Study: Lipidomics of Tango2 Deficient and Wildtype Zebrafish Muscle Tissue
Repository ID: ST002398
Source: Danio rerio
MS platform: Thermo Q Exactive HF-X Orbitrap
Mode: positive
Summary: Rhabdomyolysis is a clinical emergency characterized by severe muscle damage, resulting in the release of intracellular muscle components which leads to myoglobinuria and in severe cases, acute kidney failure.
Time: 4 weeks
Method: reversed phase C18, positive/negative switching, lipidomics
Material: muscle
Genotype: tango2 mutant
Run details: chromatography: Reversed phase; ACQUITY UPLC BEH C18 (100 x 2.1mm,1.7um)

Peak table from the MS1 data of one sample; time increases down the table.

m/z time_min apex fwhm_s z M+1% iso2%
1641.138 8.97 1.5e7 7 - - -
1676.065 8.97 1.1e7 4 - - -
1565.105 8.97 9.2e6 6 - - -
1606.104 8.97 8.6e6 15 - - -
784.566 8.97 7.6e6 8 - - -
1722.072 8.97 7.3e6 5 - - -
1542.063 8.97 7.2e6 8 - - -
1627.054 8.97 4.8e6 9 - - -
1468.091 8.97 4.4e6 10 - - -
1572.103 8.99 7.1e7 19 1 101 -
1522.086 8.99 6.0e7 9 1 83 -
909.549 8.99 3.5e7 9 1 64 -
1484.070 8.99 1.9e7 11 1 101 -
218.827 8.99 1.6e7 20 - - -
1576.129 8.99 1.6e7 9 1 26 -
1652.159 8.99 1.1e7 16 - - -
1530.089 8.99 8.4e6 6 1 114 -
1628.132 8.99 8.1e6 13 - - -
1544.101 8.99 7.3e6 16 1 111 -
729.555 8.99 7.0e6 6 - - -
931.532 8.99 6.8e6 5 - - -
670.525 8.99 6.8e6 7 - - -
1631.089 8.99 6.6e6 5 - - -
688.528 8.99 4.1e6 10 - - -
868.586 9.02 2.4e7 7 1 59 17
926.576 9.02 2.4e7 9 1 60 41
611.467 9.02 2.2e7 7 1 50 -
628.494 9.02 1.6e7 7 - - -
898.593 9.02 1.4e7 8 1 54 27
1602.138 9.02 1.3e7 6 - - -
1556.112 9.02 1.2e7 5 1 93 -
335.258 9.02 1.1e7 7 - - -
1699.157 9.02 1.1e7 6 1 122 102
629.497 9.02 1.1e7 5 - - -
587.504 9.02 6.6e6 9 - - -
593.456 9.02 6.3e6 5 - - -
840.591 9.02 5.5e6 13 - - -
774.508 9.02 5.2e6 8 - - -
333.242 9.02 3.7e6 11 - - -
740.559 9.04 5.4e7 8 1 48 -
1686.149 9.04 4.1e7 10 1 83 50
1710.151 9.04 2.5e7 8 1 106 -
816.552 9.04 2.3e7 10 - - -
1672.140 9.04 1.9e7 8 1 117 102
896.616 9.04 1.7e7 8 1 59 -
714.543 9.04 1.7e7 15 - - -
842.569 9.04 1.5e7 6 - - -
1676.162 9.04 9.9e6 11 1 67 50
1153.722 9.04 9.3e6 6 1 51 -
1054.298 9.04 7.8e6 24 - - -
1486.640 9.04 6.2e6 19 - - -
798.522 9.04 4.7e6 6 - - -
727.548 9.04 4.5e6 8 - - -
665.598 9.04 4.3e6 13 - - -
611.504 9.06 4.3e7 8 1 40 10
788.560 9.06 3.3e7 9 1 49 -
1736.165 9.06 2.0e7 10 1 117 87
902.568 9.06 1.9e7 8 - - -
1684.135 9.06 1.8e7 6 1 93 -
1760.166 9.06 1.2e7 5 1 148 104
847.605 9.06 6.5e6 10 - - -
871.534 9.06 6.4e6 6 1 54 -
1135.711 9.06 5.9e6 6 - - -
918.542 9.06 5.3e6 5 - - -
264.268 9.06 4.9e6 8 - - -
1202.334 9.06 4.7e6 34 - - -
334.127 9.06 4.4e6 29 - - -
520.509 9.06 4.2e6 6 - - -
888.559 9.06 3.8e6 5 - - -
720.497 9.06 3.7e6 5 - - -
774.564 9.08 8.7e6 8 1 53 -
682.561 9.08 7.6e6 8 - - -
1621.136 9.08 6.7e6 5 - - -
701.559 9.08 6.3e6 15 - - -
762.544 9.08 5.7e6 8 - - -
763.547 9.08 4.6e6 5 - - -
1712.162 9.10 2.5e7 10 1 98 60
798.564 9.10 1.4e7 14 1 58 -
894.601 9.10 1.2e7 6 1 53 -
911.562 9.10 1.2e7 15 1 35 -
685.625 9.10 1.1e7 10 1 54 -
726.546 9.10 1.0e7 15 - - -
725.548 9.10 9.6e6 15 - - -
826.538 9.10 8.7e6 11 1 49 -
1530.057 9.10 6.3e6 6 - - -
445.367 9.10 5.5e6 11 - - -
824.536 9.10 5.2e6 5 1 83 -
665.656 9.10 4.9e6 11 - - -
647.644 9.10 4.7e6 13 - - -
894.542 9.10 4.5e6 5 - - -
772.550 9.10 4.4e6 9 - - -
384.326 9.10 4.1e6 14 - - -
1194.819 9.12 6.1e7 6 1 92 34
884.605 9.12 2.9e7 11 1 20 -
1460.071 9.12 2.0e7 6 1 89 39
667.614 9.12 1.9e7 11 1 49 -
1675.155 9.12 1.5e7 13 - - -
752.520 9.12 1.3e7 8 1 36 -
705.555 9.12 7.6e6 5 - - -
1203.337 9.12 3.8e6 15 - - -
826.478 9.12 3.6e6 5 - - -
1576.035 9.14 7.6e7 5 1 105 55
1648.136 9.14 4.6e7 10 1 101 63
1580.067 9.14 3.4e7 5 1 90 -
764.522 9.14 2.6e7 9 1 61 -
1644.102 9.14 1.8e7 6 1 132 67
1518.056 9.14 1.8e7 6 1 90 -
810.506 9.14 1.7e7 8 1 46 -
1607.091 9.14 9.1e6 8 - - -
715.547 9.14 7.8e6 14 - - -
1690.170 9.14 7.5e6 8 - - -
678.509 9.14 6.9e6 8 1 49 -
1553.045 9.14 5.2e6 5 - - -
661.483 9.14 4.3e6 6 - - -
1205.337 9.14 4.2e6 16 - - -
1486.085 9.16 3.0e7 6 1 73 37
1594.087 9.16 2.6e7 8 1 101 -
354.279 9.16 4.6e6 5 - - -
1531.062 9.16 4.5e6 6 - - -
1624.134 9.18 6.2e7 16 1 94 56
1513.104 9.18 4.2e7 6 1 49 20
712.492 9.18 2.2e7 6 1 41 -
571.472 9.18 1.8e7 9 1 35 -
1583.128 9.18 1.8e7 6 - - -
1568.071 9.18 1.7e7 11 - - -
1665.171 9.18 1.3e7 8 1 104 -
802.576 9.18 9.7e6 9 1 41 -
218.821 9.18 7.0e6 10 - - -
881.513 9.18 4.0e6 6 - - -
844.527 9.18 3.9e6 6 - - -
1574.118 9.21 8.4e7 15 1 71 -
692.523 9.21 5.8e7 6 1 39 14
1639.155 9.21 5.0e7 7 - - -
808.516 9.21 3.8e7 15 1 55 -
834.530 9.21 3.1e7 15 1 51 -
1630.146 9.21 2.6e7 5 1 104 -
859.533 9.21 1.4e7 7 1 39 -
1673.064 9.21 9.8e6 5 - - -
876.560 9.21 9.1e6 6 - - -
1706.176 9.21 7.2e6 5 - - -
723.534 9.23 3.1e7 8 1 51 -
1680.162 9.23 3.0e7 8 1 90 59
1520.113 9.23 1.9e7 11 1 87 -
746.510 9.23 1.2e7 8 1 59 -
1604.141 9.23 1.2e7 11 1 105 -
437.802 9.23 1.1e7 6 2 46 -
1532.106 9.23 9.9e6 15 1 87 -
1472.070 9.23 9.7e6 18 1 90 -
1558.119 9.23 9.1e6 10 - - -
1654.146 9.25 8.4e7 6 1 113 64
1511.089 9.25 4.3e7 26 - - -
885.549 9.25 3.2e7 9 1 46 -
1597.143 9.25 2.9e7 10 - - -
1554.125 9.25 7.2e6 4 1 60 -
339.289 9.25 5.8e6 10 - - -
907.530 9.25 4.1e6 6 - - -
1671.129 9.25 4.0e6 15 - - -
802.536 9.27 2.3e7 10 1 48 -
902.577 9.27 2.1e7 9 1 66 -
1498.085 9.27 2.1e7 19 1 88 -
1469.111 9.27 1.4e7 8 1 102 -
697.519 9.29 4.6e7 8 1 53 -
690.565 9.29 2.4e7 10 1 25 -
1618.084 9.29 1.6e7 6 1 120 -
1493.108 9.29 1.4e7 6 1 128 74
524.313 9.29 3.7e6 8 - - -
713.559 9.31 5.5e7 8 1 46 10
1667.150 9.31 3.8e7 5 1 76 68
822.600 9.31 3.4e7 6 1 44 -
1692.160 9.31 2.6e7 6 1 89 60
1689.169 9.31 1.2e7 6 - - -
1583.104 9.31 8.3e6 5 - - -
677.560 9.31 7.6e6 6 - - -
1647.127 9.31 4.6e6 8 - - -
852.556 9.31 4.4e6 6 - - -
844.587 9.33 4.5e7 8 1 54 -
692.523 9.35 6.9e7 6 1 41 -
673.520 9.35 5.8e7 6 1 48 14
752.560 9.35 4.9e7 6 1 54 -
840.550 9.35 3.9e7 11 - - -
575.504 9.35 2.3e7 9 1 36 -
1596.106 9.35 2.1e7 5 - - -
1642.151 9.35 2.0e7 8 1 82 -
1658.169 9.35 1.1e7 5 - - -
788.577 9.35 1.0e7 5 - - -
746.569 9.35 9.5e6 5 - - -
1632.160 9.37 4.3e7 8 1 95 49
1486.085 9.37 1.9e7 10 1 84 37
1448.070 9.37 1.6e7 5 1 86 -
750.509 9.37 1.3e7 8 - - -
1508.105 9.37 8.9e6 9 1 79 -
1606.145 9.39 4.9e7 6 1 102 61
778.536 9.39 2.3e7 11 1 49 -
609.487 9.39 6.4e6 16 - - -
226.120 9.39 4.1e6 21 - - -
816.591 9.42 5.3e7 9 1 60 -
601.519 9.42 4.6e7 10 1 47 -
1474.085 9.42 3.3e7 10 1 84 47
1477.134 9.42 1.6e7 8 1 113 45
820.527 9.42 4.3e6 10 - - -
721.586 9.44 8.4e7 9 1 42 11
1524.105 9.44 4.6e7 12 1 82 -
637.519 9.44 2.2e7 14 1 60 17
1504.151 9.44 1.3e7 6 - - -
1445.108 9.44 1.1e7 6 1 89 68
1471.119 9.44 9.1e6 16 1 108 -
1500.103 9.46 6.8e7 9 1 94 47
1526.116 9.46 6.6e7 9 1 82 45
689.559 9.46 5.3e7 9 - - -
790.537 9.46 2.1e7 9 1 49 -
776.522 9.46 2.0e7 9 1 48 -
635.503 9.46 1.0e7 11 1 48 -
1520.069 9.48 3.0e7 7 1 130 -
1547.101 9.48 2.5e7 6 - - -
1522.114 9.48 2.2e7 7 1 125 -
1496.112 9.48 1.6e7 9 1 89 -
1692.194 9.48 1.4e7 7 - - -
1494.054 9.48 1.4e7 6 1 82 -
704.524 9.48 1.2e7 7 - - -
773.590 9.48 1.1e7 11 - - -
785.514 9.48 6.0e6 9 - - -
1715.186 9.48 3.7e6 5 - - -
1591.148 9.50 8.3e7 20 - - -
821.588 9.50 4.2e7 9 - - -
902.576 9.50 3.3e7 5 1 61 -
728.560 9.50 1.6e7 6 1 42 -
1476.008 9.50 1.0e7 5 - - -
341.305 9.50 7.4e6 6 - - -
726.506 9.50 6.7e6 5 - - -
766.575 9.52 6.2e7 7 1 56 -
840.554 9.52 5.8e7 9 1 55 18
613.483 9.52 5.7e7 6 1 42 -
885.549 9.52 5.1e7 6 1 59 18
699.536 9.52 2.0e7 7 1 66 -
706.539 9.52 1.6e7 6 1 39 -
1649.066 9.52 1.4e7 5 1 91 49
1502.014 9.52 1.4e7 5 1 104 -
613.519 9.52 1.4e7 6 - - -
595.474 9.52 1.2e7 6 - - -
1128.315 9.52 3.6e6 7 - - -
848.616 9.54 4.0e7 6 1 57 -
630.509 9.54 3.6e7 6 1 50 -
1570.085 9.54 3.2e7 6 1 93 -
1682.176 9.54 2.8e7 7 1 125 68
335.258 9.54 2.8e7 6 - - -
450.809 9.54 1.6e7 5 - - -
844.549 9.54 1.3e7 5 - - -
888.611 9.54 1.2e7 9 1 49 -
596.476 9.54 7.8e6 5 - - -
734.575 9.54 7.4e6 5 - - -
1533.076 9.54 6.4e6 11 - - -
572.525 9.54 6.3e6 5 - - -
1559.100 9.54 5.6e6 9 - - -
855.576 9.54 4.3e6 5 - - -
1656.163 9.56 5.0e7 6 1 84 52
862.596 9.56 4.6e7 6 1 46 -
1732.190 9.56 4.5e7 6 1 109 62
1694.178 9.56 2.4e7 5 1 116 59
772.530 9.56 2.4e7 7 1 50 -
828.553 9.56 2.2e7 17 1 57 -
1544.070 9.56 2.1e7 7 1 105 -
842.608 9.56 8.1e6 6 - - -
802.539 9.56 3.7e6 9 - - -
218.825 9.58 2.0e7 20 - - -
1647.128 9.58 1.1e7 7 1 54 -
1634.116 9.58 5.1e6 5 - - -
201.767 9.58 4.2e6 7 - - -
719.571 9.60 2.9e7 11 1 47 -
496.340 9.62 6.6e6 27 - - -
1662.143 9.64 7.1e6 12 - - -
800.673 9.64 4.6e6 6 - - -
1570.123 9.66 3.7e7 6 1 105 -
1689.172 9.66 6.9e6 5 - - -
1660.139 9.66 3.8e6 10 - - -
786.564 9.68 3.0e7 7 1 42 -
1534.123 9.68 2.2e7 6 1 80 -
218.820 9.68 1.3e7 11 - - -
844.526 9.68 4.3e6 10 - - -
764.559 9.70 7.8e7 6 1 49 -
740.523 9.70 6.6e7 8 1 47 -
1584.140 9.70 5.3e7 7 1 104 79
1610.157 9.70 4.4e7 7 1 89 -
599.504 9.70 4.4e7 8 1 47 -
934.632 9.70 2.9e7 7 1 85 -
882.600 9.70 2.9e7 7 1 60 -
613.519 9.70 2.4e7 9 1 43 -
714.510 9.70 2.0e7 12 1 44 -
573.489 9.70 2.0e7 9 1 35 -
680.525 9.70 1.4e7 8 1 46 -
1698.161 9.70 5.9e6 5 - - -
1663.161 9.70 5.6e6 5 - - -
866.570 9.72 8.3e7 6 1 55 17
804.591 9.72 7.9e7 7 1 52 -
884.617 9.72 7.6e7 6 1 56 19
1690.181 9.72 5.5e7 6 1 90 57
1539.124 9.72 5.4e7 15 - - -
1554.141 9.72 5.0e7 10 1 31 29
1560.142 9.72 4.0e7 10 1 84 -
1652.166 9.72 3.9e7 6 1 90 71
725.552 9.72 3.1e7 6 1 52 -
1644.166 9.72 3.1e7 8 1 98 72
1670.178 9.72 2.0e7 6 1 109 -
1716.198 9.72 1.4e7 7 1 85 -
854.567 9.72 1.4e7 8 1 66 -
1636.163 9.72 1.4e7 7 1 101 -
856.584 9.72 1.2e7 8 1 41 -
818.607 9.72 1.1e7 6 1 49 -
1595.146 9.72 8.3e6 11 - - -
663.499 9.72 8.2e6 10 1 64 -
1678.178 9.72 7.0e6 5 - - -
1509.127 9.72 6.7e6 6 - - -
675.535 9.72 6.2e6 8 1 48 -
817.596 9.72 5.7e6 8 - - -
630.510 9.72 4.4e6 8 - - -
735.602 9.74 6.4e7 7 1 49 12
910.633 9.74 2.4e7 5 1 51 -
1608.164 9.74 2.1e7 12 1 97 -
831.573 9.74 1.3e7 7 - - -
804.552 9.74 1.1e7 8 1 53 -
1607.160 9.74 9.4e6 5 - - -
880.584 9.74 8.8e6 6 - - -
639.499 9.74 8.1e6 6 - - -
851.599 9.74 6.5e6 8 - - -
1697.196 9.74 6.2e6 10 - - -
874.596 9.74 5.8e6 8 - - -
878.572 9.74 5.0e6 7 - - -
383.331 9.74 4.8e6 10 - - -
822.530 9.76 2.4e7 10 1 63 -
818.569 9.76 2.1e7 8 1 41 -
816.553 9.76 1.7e7 8 - - -
722.569 9.76 8.1e6 6 - - -
798.543 9.76 7.5e6 6 - - -
569.541 9.76 7.3e6 6 - - -
1545.142 9.76 7.2e6 15 - - -
1056.299 9.76 5.7e6 13 - - -
429.373 9.76 5.5e6 10 - - -
730.540 9.78 7.6e7 7 1 47 -
1538.122 9.78 7.0e7 15 - - -
1536.141 9.78 5.8e7 6 1 91 -
1573.143 9.78 4.9e7 12 1 109 -
1512.104 9.78 4.8e7 12 1 80 -
810.529 9.78 3.1e7 7 1 46 20
713.514 9.78 2.8e7 6 - - -
385.274 9.78 2.7e7 10 1 35 -
1510.130 9.78 2.4e7 7 1 101 -
727.576 9.78 2.3e7 7 1 48 -
717.544 9.78 2.1e7 6 - - -
1484.109 9.78 2.1e7 6 1 95 62
1523.124 9.78 1.5e7 8 - - -
776.581 9.78 1.1e7 7 1 41 -
639.533 9.78 8.7e6 8 - - -
695.503 9.78 5.6e6 5 - - -
1683.181 9.78 5.5e6 6 - - -
575.503 9.78 4.0e6 8 - - -
814.536 9.78 4.0e6 6 - - -
1532.150 9.80 6.0e7 5 1 91 -
752.523 9.80 5.6e7 7 1 58 21
1476.103 9.80 4.4e7 10 1 97 42
611.504 9.80 3.2e7 7 1 42 -
754.575 9.80 3.0e7 6 1 50 -
1501.112 9.80 2.5e7 12 - - -
1450.086 9.80 2.1e7 7 1 77 37
1424.073 9.80 2.0e7 5 1 79 27
1558.155 9.80 1.7e7 5 1 106 -
740.559 9.80 1.5e7 7 1 51 -
734.513 9.80 1.5e7 6 1 45 -
1462.088 9.80 1.3e7 5 1 90 -
1583.153 9.80 1.2e7 16 - - -
702.544 9.80 9.3e6 7 - - -
677.550 9.80 8.7e6 5 - - -
1508.071 9.80 6.6e6 6 - - -
589.519 9.80 6.3e6 7 1 55 -
691.576 9.80 6.3e6 5 - - -
313.274 9.80 5.8e6 7 - - -
826.595 9.83 7.8e7 13 1 46 14
1498.128 9.83 6.5e7 7 1 92 -
798.598 9.83 6.2e7 7 1 46 -
1412.070 9.83 5.9e7 5 1 80 38
911.565 9.83 3.9e7 6 1 59 19
824.617 9.83 3.3e7 10 1 58 -
928.591 9.83 3.1e7 6 1 45 -
1470.055 9.83 2.8e7 5 1 74 -
430.381 9.83 1.5e7 7 - - -
1571.086 9.83 7.6e6 5 - - -
914.628 9.83 6.6e6 5 - - -
693.545 9.83 6.0e6 5 - - -
1710.204 9.83 5.1e6 6 - - -
339.289 9.83 4.7e6 7 - - -
1504.036 9.83 4.2e6 5 1 80 -
1131.316 9.83 4.0e6 12 - - -
1548.139 9.85 7.9e7 13 1 89 -
1526.120 9.85 6.6e7 15 1 82 -
800.579 9.85 4.0e7 11 1 49 16
1580.065 9.85 3.3e7 7 1 98 63
690.544 9.85 2.9e7 7 1 40 -
1587.161 9.85 2.8e7 13 - - -
1675.080 9.85 2.3e7 6 1 112 68
492.478 9.85 1.3e7 6 1 31 -
1658.180 9.85 1.2e7 7 1 83 -
1701.097 9.85 1.1e7 6 1 109 59
